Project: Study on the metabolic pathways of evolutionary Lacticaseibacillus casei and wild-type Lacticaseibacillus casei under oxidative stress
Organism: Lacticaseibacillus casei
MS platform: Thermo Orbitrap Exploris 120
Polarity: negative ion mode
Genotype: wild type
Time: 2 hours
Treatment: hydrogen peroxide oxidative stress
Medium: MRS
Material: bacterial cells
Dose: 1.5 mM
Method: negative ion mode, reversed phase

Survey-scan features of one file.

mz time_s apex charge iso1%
100.004 153 5.1e5 - -
272.162 153 8.8e5 1 13
96.960 154 1.9e6 - -
195.811 154 1.2e6 - -
314.136 154 1.1e6 1 15
112.986 154 7.9e5 - -
294.123 154 4.3e5 1 16
443.226 154 1.2e6 1 24
72.993 154 7.2e5 - -
318.167 154 1.7e6 1 17
197.808 154 1.6e6 - -
244.130 154 9.3e5 1 14
199.805 155 6.8e5 - -
96.960 155 2.0e6 - -
301.152 155 9.0e5 1 15
309.109 155 1.6e6 1 18
88.004 155 6.6e5 - -
72.993 155 9.2e5 - -
403.184 155 4.4e5 1 20
117.019 156 8.9e5 - -
119.035 156 6.2e5 - -
316.152 157 1.8e6 1 15
429.210 157 9.1e5 - -
359.157 157 4.8e5 1 17
245.114 158 2.6e6 1 12
91.004 158 1.1e6 - -
227.104 158 4.9e5 1 11
387.927 158 4.2e5 1 12
259.130 158 2.2e6 1 12
291.099 158 1.8e6 1 17
325.013 158 4.9e5 1 14
736.290 159 5.5e5 - -
385.930 159 4.8e5 1 15
316.188 159 4.7e5 - -
96.960 159 1.8e6 - -
119.035 159 6.6e5 - -
391.086 159 5.5e5 1 23
122.025 160 4.7e5 - -
584.269 160 4.2e5 1 53
117.019 161 8.7e5 1 8
331.162 161 5.3e5 1 16
616.259 161 4.0e5 1 31
302.172 162 6.4e5 1 18
235.926 162 1.1e6 - -
355.162 162 8.6e5 1 17
555.242 162 4.7e5 - -
351.141 163 7.9e5 1 16
460.205 163 6.3e5 1 21
786.376 163 5.3e5 1 37
474.185 163 5.2e5 1 23
366.560 163 4.8e5 2 29
398.205 163 2.2e6 1 20
117.019 163 9.4e5 - -
511.643 164 5.7e5 2 43
385.209 164 5.0e5 - -
373.173 164 5.2e5 1 14
611.280 164 1.9e6 1 30
399.189 164 5.4e5 - -
410.168 165 2.1e6 1 18
360.178 165 1.7e6 1 17
344.183 165 9.7e5 1 12
431.179 165 8.6e5 1 20
940.365 165 6.4e5 1 41
598.285 165 5.5e5 1 30
642.293 166 1.1e6 1 31
461.073 166 5.2e5 2 32
302.136 167 1.5e6 1 12
274.141 167 1.1e6 1 14
380.146 167 5.4e5 1 19
554.258 167 9.5e5 1 24
131.035 167 5.9e5 - -
481.206 167 4.9e5 1 21
641.255 167 6.4e5 1 28
735.787 167 4.8e5 2 79
430.194 168 1.0e6 - -
201.125 168 9.2e5 1 10
382.162 168 4.9e5 - -
834.424 168 2.5e6 1 46
526.264 168 1.2e6 1 22
707.275 168 8.0e5 2 69
270.146 168 6.9e5 1 18
673.317 168 1.4e6 1 30
316.152 168 1.4e6 1 15
819.413 168 1.1e6 1 45
632.765 168 9.4e5 2 64
315.168 169 9.3e5 - -
341.147 169 7.9e5 1 13
212.057 169 7.3e5 - -
346.162 169 6.9e5 - -
443.179 169 6.0e5 1 24
371.241 169 5.6e5 - -
375.225 169 4.8e5 - -
279.135 169 4.7e5 - -
698.792 169 4.2e5 2 120
525.232 169 7.3e5 - -
308.125 170 1.5e6 1 16
75.009 170 3.4e6 - -
258.146 170 2.4e6 1 13
695.300 170 2.1e6 1 38
349.162 170 1.3e6 1 15
360.177 170 8.3e5 - -
249.136 170 4.1e5 - -
231.135 170 1.1e6 1 11
669.285 170 9.9e5 1 27
886.345 170 7.0e5 2 78
272.162 170 6.6e5 1 14
379.173 170 6.0e5 1 17
366.131 170 4.6e5 - -
749.359 170 2.2e6 1 42
469.242 170 9.6e5 1 18
466.194 170 8.5e5 1 21
373.173 170 8.3e5 1 16
435.236 170 7.4e5 1 24
741.391 170 6.2e5 1 30
286.177 170 4.4e5 - -
777.402 171 1.9e6 1 40
414.199 171 1.2e6 1 22
302.172 171 6.7e5 - -
777.305 171 6.2e5 2 72
623.244 171 5.8e5 1 28
372.189 171 5.0e5 - -
935.423 171 4.9e5 1 60
855.348 171 5.5e5 1 43
650.254 171 4.4e5 1 31
870.351 171 4.3e5 2 71
632.273 171 1.1e6 - -
642.322 172 1.2e6 1 26
667.270 172 8.5e5 1 31
646.762 172 5.1e5 2 88
472.205 172 5.1e5 - -
304.152 172 4.8e5 - -
964.451 172 6.8e5 1 46
503.236 172 5.5e5 1 21
765.307 172 5.1e5 1 40
318.167 172 5.0e5 - -
291.099 172 4.9e5 - -
812.306 172 4.7e5 1 40
459.209 172 4.3e5 - -
345.178 172 2.6e6 1 14
797.824 172 2.4e6 2 74
978.428 172 1.5e6 1 47
973.331 172 1.5e6 1 48
221.093 172 1.3e6 1 12
279.135 172 1.3e6 1 16
430.194 172 1.0e6 1 20
486.162 172 9.8e5 2 58
937.402 172 9.1e5 1 47
393.155 172 7.9e5 1 19
217.119 172 7.5e5 - -
349.151 172 7.4e5 - -
332.147 172 5.4e5 - -
454.195 172 4.1e5 - -
472.240 172 4.0e5 - -
618.263 172 3.2e6 1 26
771.304 172 1.6e6 2 83
435.188 172 1.5e6 1 22
697.316 172 9.7e5 1 38
602.280 172 9.6e5 1 25
651.359 172 6.7e5 1 33
297.086 172 6.4e5 - -
519.231 172 6.3e5 1 27
561.159 172 4.3e5 2 56
542.258 173 4.5e5 - -
667.306 173 3.2e6 1 31
244.130 173 2.7e6 1 12
550.192 173 2.1e6 2 43
880.382 173 2.0e6 1 47
580.274 173 1.2e6 - -
696.769 173 1.1e6 2 75
398.205 173 1.7e6 1 16
784.349 173 1.2e6 1 44
834.387 173 1.1e6 1 39
461.189 173 1.0e6 1 14
777.365 173 5.8e5 1 41
679.306 173 5.5e5 1 43
801.365 173 4.4e5 1 37
499.253 174 3.5e6 1 22
795.365 174 2.5e6 1 41
640.294 174 1.5e6 1 34
502.216 174 6.3e5 - -
385.209 174 6.0e5 - -
403.184 174 4.1e5 - -
342.131 174 8.4e5 1 15
544.226 174 4.8e5 - -
188.057 174 4.7e5 - -
640.194 174 3.2e6 2 54
245.114 174 3.1e6 1 11
511.216 174 2.1e6 1 22
355.199 174 9.7e5 1 22
625.260 174 9.5e5 1 27
639.311 174 6.5e5 - -
688.299 174 5.1e5 2 70
586.131 174 4.1e5 - -
75.009 174 3.4e6 - -
101.024 174 1.6e6 - -
331.179 174 5.1e5 1 31
927.457 174 4.1e5 - -
358.198 175 3.3e6 1 15
227.104 175 1.3e6 1 13
440.227 175 1.1e6 1 25
